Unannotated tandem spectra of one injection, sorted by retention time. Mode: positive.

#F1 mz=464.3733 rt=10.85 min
strong (>30%): 74.0985 464.3735
medium (5-30%): 88.1129 149.0245 171.1370 223.0664 429.3152 447.1140
weak (<5%): 102.1329 343.0108

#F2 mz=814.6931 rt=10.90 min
strong (>30%): 814.6877
medium (5-30%): 184.0728
weak (<5%): 186.0652 383.2365 745.4814 754.5538 763.5009 763.5290 796.7264

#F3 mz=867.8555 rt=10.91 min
strong (>30%): 579.5349 580.5381

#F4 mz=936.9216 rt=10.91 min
strong (>30%): 88.1133
medium (5-30%): 580.5430 591.5737

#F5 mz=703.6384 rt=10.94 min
strong (>30%): 703.6354
medium (5-30%): 184.0719 305.2473 369.3505
weak (<5%): 163.1432 209.1569 245.2263 305.2701 397.3786 399.3886

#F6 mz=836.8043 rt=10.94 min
strong (>30%): 537.5244 563.5363 836.8017
medium (5-30%): 184.0728 535.5073 551.5024 565.5548 577.5144 591.5649 819.7803

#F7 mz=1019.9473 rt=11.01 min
strong (>30%): 369.3513 937.8195 1019.9509
weak (<5%): 737.7033 961.8238

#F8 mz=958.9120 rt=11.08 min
strong (>30%): 575.5029 601.5186 659.5966 661.6120 685.6124
medium (5-30%): 573.4864 603.5340 657.5811 687.6271 941.8517

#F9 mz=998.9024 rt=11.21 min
strong (>30%): 998.9102
medium (5-30%): 599.5040 699.6317 701.6426 981.8790
weak (<5%): 601.5168 627.5338 673.6143 913.8227 940.8338

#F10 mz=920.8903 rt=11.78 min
strong (>30%): 575.5027 619.6028 621.6172 647.6341 920.8988
medium (5-30%): 577.5211 605.5517 647.5048 903.7400 903.8737

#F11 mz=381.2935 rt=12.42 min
strong (>30%): 381.2981
medium (5-30%): 88.1136 102.1282 260.9579 280.1005
weak (<5%): 103.1323 195.1239 298.9585 320.9485 363.0036

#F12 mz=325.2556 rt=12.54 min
strong (>30%): 88.1129
medium (5-30%): 180.1720 208.1699 223.1093 238.1552 242.1861 264.9933 308.2591
weak (<5%): 102.1280 181.0589

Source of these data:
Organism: Rattus norvegicus
Study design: Plasma metabolomics of rats selected for high or low response to training (HRT, LRT) or high or low intrinsic running capacity (HCR, LCR). Aged rats were trained or left untrained, and young, mature and old animals were compared.
Treatment: untrained control
Material: plasma
Time: 106 week of age
Sex: Female
Strain: low responder to training (LRT)
Method: RP LC-QTOF
Dataset: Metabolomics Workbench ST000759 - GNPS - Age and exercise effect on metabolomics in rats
